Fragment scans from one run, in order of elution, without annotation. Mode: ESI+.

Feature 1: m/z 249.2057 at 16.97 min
major (over 25%): [60.075 61.052 80.947 84.958 111.043 117.089 122.096 130.965 144.187 145.032]
moderate (5 to 25%): [72.026 116.115 122.117 210.909 225.222]
minor (up to 5%): [80.971 82.953 117.137]

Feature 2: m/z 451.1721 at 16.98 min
major (over 25%): [451.171]
moderate (5 to 25%): [80.948 89.057 98.034 125.095 129.985 133.982 143.103 158.964 251.124 278.176 310.919 311.140 318.857 368.122 397.120 435.220]
minor (up to 5%): [150.061 158.026 177.083 196.859 249.913 253.133 259.116 309.159 335.374 370.121 417.251]

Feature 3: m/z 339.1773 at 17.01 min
major (over 25%): [69.068 84.079 90.988 145.103 151.074 158.108 227.983 237.144 237.219 238.212 256.066 266.211 307.185 308.184 321.203 323.122 339.175]
moderate (5 to 25%): [82.936 84.113 136.969 179.027 197.056 228.011 241.043 258.192 266.240 305.133 322.198]

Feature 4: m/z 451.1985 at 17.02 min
major (over 25%): [64.977 80.947 123.042 124.037 125.098 133.084 154.102 165.085 171.098 191.104 191.138 236.053 250.156 260.890 307.878 324.185 326.205 333.999 338.894 343.994 350.168 383.139 385.133 387.866 393.806 420.237 439.308]
moderate (5 to 25%): [404.216]

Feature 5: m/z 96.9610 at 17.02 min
major (over 25%): [67.055 71.953]
moderate (5 to 25%): [62.967 71.975]

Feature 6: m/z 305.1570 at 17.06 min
major (over 25%): [88.075 305.156]
moderate (5 to 25%): [95.087 132.140 139.037 161.096 169.007 203.073 206.118 209.139 261.118 276.113]
minor (up to 5%): [87.045 99.115 203.107 209.176 260.169 287.194]

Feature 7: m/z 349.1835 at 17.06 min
major (over 25%): [349.182]
moderate (5 to 25%): [67.055 80.947 289.168 304.814 309.184 341.977]
minor (up to 5%): [80.987 90.974 137.067 145.061 164.204 255.321 286.269 293.937 318.205]

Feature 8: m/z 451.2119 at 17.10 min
major (over 25%): [123.041 127.075 177.087 422.226 451.211]
moderate (5 to 25%): [91.055 249.088 253.080 255.131 275.051 293.103 316.839 321.161 341.420 417.267 419.234 434.913]
minor (up to 5%): [119.933 150.060 177.119 249.143 261.095 305.234 368.120 369.121 407.952 413.034 417.313]

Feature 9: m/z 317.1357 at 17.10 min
major (over 25%): [101.059 119.081 137.050 189.019 198.994 203.104 221.115 237.161 261.150 300.285 317.133]
moderate (5 to 25%): [60.043 79.994 188.914 203.907 212.233 217.080 234.056 237.193]
minor (up to 5%): [101.106 181.798 203.167 237.230 261.200]

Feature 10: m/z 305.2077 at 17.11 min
major (over 25%): [128.009 305.209]
moderate (5 to 25%): [74.059 75.063 88.074 128.103 161.095 206.041 206.119 235.130]
minor (up to 5%): [95.040 128.074 191.825 206.081 208.890 214.910 235.157 242.245 283.949]

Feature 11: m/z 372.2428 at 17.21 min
major (over 25%): [372.242]
moderate (5 to 25%): [87.044 90.977 106.946 213.905 226.220 259.060 300.288 304.816 323.996 338.344 343.182 343.200 354.336 356.219]
minor (up to 5%): [119.121 175.142 186.144 267.202 281.836 286.151 287.719 331.101 333.133 338.377 344.675 356.255 370.319]

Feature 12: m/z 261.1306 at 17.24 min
major (over 25%): [261.129]
moderate (5 to 25%): [62.981 64.976 80.049 81.046 84.960 109.100 121.098 169.015 170.098]
minor (up to 5%): [80.089 81.094 109.149 121.148 122.060 122.068 204.006 235.060 245.156]

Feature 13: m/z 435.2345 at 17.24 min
major (over 25%): [435.234]
moderate (5 to 25%): [106.949 111.114 183.146 207.060 250.145 269.179 285.185 295.150 305.168 319.183 320.151 334.272 337.124 353.097 362.821 363.208 381.149 389.228 404.275]
minor (up to 5%): [137.055 169.044 304.966 314.307 333.204 355.678 361.157 390.195]

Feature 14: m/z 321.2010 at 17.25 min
major (over 25%): [67.053 95.084 112.991 169.047 208.932 214.127 321.203]
moderate (5 to 25%): [86.112 113.036 150.063 151.112 189.040 207.024 214.819 233.069 291.126 291.157]
minor (up to 5%): [113.049 113.928 207.058 207.212 208.992 214.182 248.960 277.259 306.150]

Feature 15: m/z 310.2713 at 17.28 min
major (over 25%): [310.272]
moderate (5 to 25%): [74.096]
minor (up to 5%): [85.063 85.100 177.088 181.082 226.145 232.163 241.015 244.869 269.135 269.264 278.171 281.182]

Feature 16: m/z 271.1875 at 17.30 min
major (over 25%): [64.977 74.059 88.077 111.117 125.094 135.002 154.006 175.108 187.223 254.153 271.186]
moderate (5 to 25%): [88.116 129.100 144.179 154.036 170.928 175.146 210.128 210.143 212.232 229.909]
minor (up to 5%): [135.035 175.174]

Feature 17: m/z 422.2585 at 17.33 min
major (over 25%): [422.259]
moderate (5 to 25%): [90.978 95.049 104.993 208.107 220.930 227.219 247.127 249.145 265.134 281.070 287.165 329.200 332.243 365.144 365.784 379.103 381.063 391.243 391.279]
minor (up to 5%): [80.947 268.867 306.176 316.166 323.186 349.155 378.195 394.215]

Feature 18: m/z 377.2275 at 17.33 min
major (over 25%): [248.086 377.229]
moderate (5 to 25%): [62.982 90.975 107.965 142.939 191.029 223.880 278.142 345.205 346.170 347.161 347.220 359.160]
minor (up to 5%): [97.071 108.017 123.065 123.138 145.090 329.676 346.208]

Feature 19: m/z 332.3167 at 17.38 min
major (over 25%): [88.075 270.279 271.280 332.313]
moderate (5 to 25%): [71.088 82.945 86.059 93.069 123.077 197.079 216.082 237.108 270.936 275.155 277.175 314.303]
minor (up to 5%): [177.099 216.147 259.094 271.141 283.972 292.199]

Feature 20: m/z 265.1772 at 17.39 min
major (over 25%): [72.079 93.068 105.068 250.150]
moderate (5 to 25%): [163.108 191.849 211.118]
minor (up to 5%): [234.170]

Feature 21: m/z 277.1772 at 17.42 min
major (over 25%): [84.958 95.058 156.100 247.919 277.176]
moderate (5 to 25%): [85.103 88.980 207.055 233.064 234.295 245.897]
minor (up to 5%): [84.986 85.004 112.911 235.855]

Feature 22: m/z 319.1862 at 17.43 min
major (over 25%): [72.976 90.975 125.027 145.015 149.025 184.884 187.134 219.100 305.176 319.187]
moderate (5 to 25%): [91.016 149.077 175.852 180.095 192.994 199.186 219.062 234.063 260.198 261.946]
minor (up to 5%): [91.026 105.001 125.840 245.117]

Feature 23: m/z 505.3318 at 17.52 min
major (over 25%): [505.330]
moderate (5 to 25%): [90.975 124.937 179.063 179.100 206.090 251.122 271.246 283.110 291.085 316.865 439.261 445.253]
minor (up to 5%): [91.053 103.078 271.052 283.142 301.293 304.123 369.823 372.203 401.108 432.022 436.718 438.180 443.792 452.206]

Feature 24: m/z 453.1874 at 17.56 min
major (over 25%): [453.187]
moderate (5 to 25%): [114.019 129.052 211.089 215.955 246.155 293.134 307.186 318.791]
minor (up to 5%): [135.080 202.004 250.140 281.102 307.117 318.908 351.935 355.146 371.156 378.254 408.215 412.166]

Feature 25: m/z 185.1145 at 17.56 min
major (over 25%): [84.959 98.961 100.965 130.158 131.158]
moderate (5 to 25%): [74.098 84.943 97.025 99.970 100.985]
minor (up to 5%): [97.036 99.018 101.013 114.124]

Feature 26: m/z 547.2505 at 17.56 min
major (over 25%): [547.251]
moderate (5 to 25%): [90.977 126.052 158.966 421.927]
minor (up to 5%): [80.946 88.074 110.059 116.051 216.918 315.327 348.715 350.890 356.679 365.278 396.182 410.856 461.793 487.304 511.190 531.960 532.824 536.549]

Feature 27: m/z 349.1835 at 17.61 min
major (over 25%): [349.182]
moderate (5 to 25%): [80.948 108.052 109.065 116.068 148.085 165.085 176.142 184.888 219.080 235.094 240.228]
minor (up to 5%): [77.026 91.034 125.089 126.055 129.983 139.016 139.078 165.051 180.894 203.866 223.102 225.102 233.011 284.126 313.331 319.189]

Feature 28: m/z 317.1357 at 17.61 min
major (over 25%): [64.013 85.100 90.977 162.131 197.080 205.922 213.161 256.263 302.205 317.140]
moderate (5 to 25%): [112.078 116.067 123.090 225.996 259.127 283.188 300.287]
minor (up to 5%): [64.037 64.049 91.016 91.030 103.048 205.994]

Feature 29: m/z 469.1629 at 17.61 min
major (over 25%): [80.947 94.037 142.940 149.055 173.092 207.060 239.090 295.147 323.143 354.936 365.267 366.755 381.817 439.266]
moderate (5 to 25%): [90.975 111.004 149.089 197.971 213.124 239.991 255.827 256.011 283.279 311.222 344.880 425.959 436.187 451.187]

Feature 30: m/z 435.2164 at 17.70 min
major (over 25%): [175.079 283.106 305.169 310.154 353.152 377.316 379.171 380.180]
moderate (5 to 25%): [67.016 80.947 91.102 103.042 133.083 206.070 230.927 252.908 265.140 294.240 317.217 320.892 333.255 336.180 363.217 377.904 379.318 393.031 405.253 419.164]

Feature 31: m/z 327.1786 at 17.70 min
major (over 25%): [74.097 102.090 129.981 255.229 327.178]
moderate (5 to 25%): [62.981 82.943 98.984 139.038 144.137 182.973 183.029 216.991 226.215 227.066 240.227 278.078]
minor (up to 5%): [74.948 99.012 103.886 130.023 183.052 217.018 254.289 309.172 321.784]

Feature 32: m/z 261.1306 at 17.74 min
major (over 25%): [261.130]
moderate (5 to 25%): [113.058 156.885]
minor (up to 5%): [80.047 181.882 185.228 245.150]

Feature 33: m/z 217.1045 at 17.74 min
major (over 25%): [62.981 143.070 161.129 177.095 202.117 203.139]
moderate (5 to 25%): [115.004 125.131 177.105]
minor (up to 5%): [63.007 143.090 202.209 203.222 205.126]

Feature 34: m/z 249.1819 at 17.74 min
major (over 25%): [163.108 249.185]
moderate (5 to 25%): [171.067 207.219]
minor (up to 5%): [163.146]

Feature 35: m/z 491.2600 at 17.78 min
major (over 25%): [491.260]
moderate (5 to 25%): [127.075]
minor (up to 5%): [115.074 151.175 191.098 227.138 251.086 288.920 294.210 294.235 316.841 322.073 336.180 340.152 368.892 379.246 387.804 395.145 400.789 419.203 423.129 431.194 431.231 435.453 436.137 459.267 461.247 476.268]

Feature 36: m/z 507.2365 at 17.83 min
major (over 25%): [507.236]
moderate (5 to 25%): [141.089 164.924 177.000 196.058 226.955 255.927 271.056 279.152 293.170 343.005 351.174 355.153 369.792 380.010 400.043 421.136 433.194 445.787]
minor (up to 5%): [202.944 252.892 293.204 333.161 344.829 379.165 429.232 443.793 461.348]

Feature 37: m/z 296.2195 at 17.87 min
major (over 25%): [296.220]
moderate (5 to 25%): [60.081 73.026 80.948 90.975 98.960 133.065 164.078 165.086 187.981 258.056 280.261]
minor (up to 5%): [73.061 73.070 80.022 91.016 164.118 164.935 165.103 189.198 209.811 235.765 258.098 264.287]

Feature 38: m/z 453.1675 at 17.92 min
major (over 25%): [453.167]
minor (up to 5%): [97.064 122.067 135.001 138.028 146.068 164.079 169.082 177.107 190.117 239.767 259.937 265.136 319.113 320.875 321.078 337.802 340.770 343.203 355.216 395.279 407.104 407.236 413.087 423.221 435.232]

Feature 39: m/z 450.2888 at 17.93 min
major (over 25%): [450.288]
moderate (5 to 25%): [90.974 101.058 129.985 159.101 242.265 298.161 317.130 337.146 355.118 376.169 406.225]
minor (up to 5%): [98.035 133.100 133.164 253.143 319.116 363.449 405.286 420.242 435.171 440.156 444.316]

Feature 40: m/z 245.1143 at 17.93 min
major (over 25%): [117.000 143.061 147.090 160.990 169.087]
moderate (5 to 25%): [157.891 161.054 174.921]

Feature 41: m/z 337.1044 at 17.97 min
major (over 25%): [71.083 84.081 138.048 155.142 337.103]
moderate (5 to 25%): [62.981 64.976 80.947 99.079 105.035 153.052 187.149 209.059 221.021 235.183 261.124 291.140 321.316]
minor (up to 5%): [155.193 231.937 236.796 298.134]

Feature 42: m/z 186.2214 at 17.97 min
major (over 25%): [100.958 101.965 130.157 186.220]
moderate (5 to 25%): [61.927 71.085 82.959 101.983 130.064 181.048]
minor (up to 5%): [102.007 130.091]

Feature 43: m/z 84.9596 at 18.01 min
major (over 25%): [65.010]

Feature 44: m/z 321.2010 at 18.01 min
major (over 25%): [321.203]
moderate (5 to 25%): [86.058 116.077]
minor (up to 5%): [66.068 86.083 112.048 123.927 147.081 175.110 208.929 213.969 231.050 237.879 241.007 249.243 305.209 308.108]

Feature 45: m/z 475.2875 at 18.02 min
major (over 25%): [60.081 475.286]
moderate (5 to 25%): [81.029 133.081 139.070 142.903 163.078 203.059 219.134 251.124 280.897 441.176]
minor (up to 5%): [81.056 81.078 89.059 111.078 147.031 232.906 235.097 335.201 356.806 417.919 441.064 444.746 460.309]

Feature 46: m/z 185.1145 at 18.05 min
major (over 25%): [84.958 98.961 99.970 130.157]
moderate (5 to 25%): [69.068 74.074 74.096 100.956 101.955 131.161 144.070]
minor (up to 5%): [99.003 99.018 99.051 100.006 122.966]

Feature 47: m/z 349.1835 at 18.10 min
major (over 25%): [349.184]
moderate (5 to 25%): [80.049 90.977 136.060 189.162 222.116 274.171 286.207 317.136 319.162 319.187]
minor (up to 5%): [80.085 91.865 136.115 153.201 189.202 204.881 212.149 222.157 224.101 252.748 263.151 263.168 285.330 286.782]

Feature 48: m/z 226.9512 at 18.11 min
major (over 25%): [90.975 95.087 100.956 124.989]
moderate (5 to 25%): [79.054 84.992 91.062 121.103 196.850 197.104]
minor (up to 5%): [84.957 100.977 143.878]

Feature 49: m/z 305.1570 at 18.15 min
major (over 25%): [305.156]
moderate (5 to 25%): [90.974 177.148 196.852 204.885 217.189]
minor (up to 5%): [62.062 80.946 82.943 91.023 91.050 106.071 122.056 135.022 136.960 197.130 199.123 213.240 248.102 249.093 250.100 262.180 272.104 289.220 298.269]

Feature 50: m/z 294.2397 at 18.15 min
major (over 25%): [81.069 90.975 105.068 165.090 294.237]
moderate (5 to 25%): [81.054 91.053 126.052 133.063 152.021 197.110 214.920 221.114 277.178 292.360]
minor (up to 5%): [81.932 91.023 91.079 97.131 104.905 133.124 164.955 165.141 221.141 251.982 278.767]

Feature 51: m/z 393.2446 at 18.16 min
major (over 25%): [101.059 210.903 361.235 375.014 375.249]
moderate (5 to 25%): [92.952 101.856 112.987 153.053 174.012 207.164 243.788 305.165 321.104 321.201 337.276 355.164 361.201 361.666 361.817 365.654 365.836 367.439]
minor (up to 5%): [130.154 203.208 332.221 375.158 375.303]

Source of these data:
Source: Homo sapiens
Mass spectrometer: 6540 Q-TOF LC/MS
Time: 16 h
Treatment: IL-12/IL-18 cytokines
Material: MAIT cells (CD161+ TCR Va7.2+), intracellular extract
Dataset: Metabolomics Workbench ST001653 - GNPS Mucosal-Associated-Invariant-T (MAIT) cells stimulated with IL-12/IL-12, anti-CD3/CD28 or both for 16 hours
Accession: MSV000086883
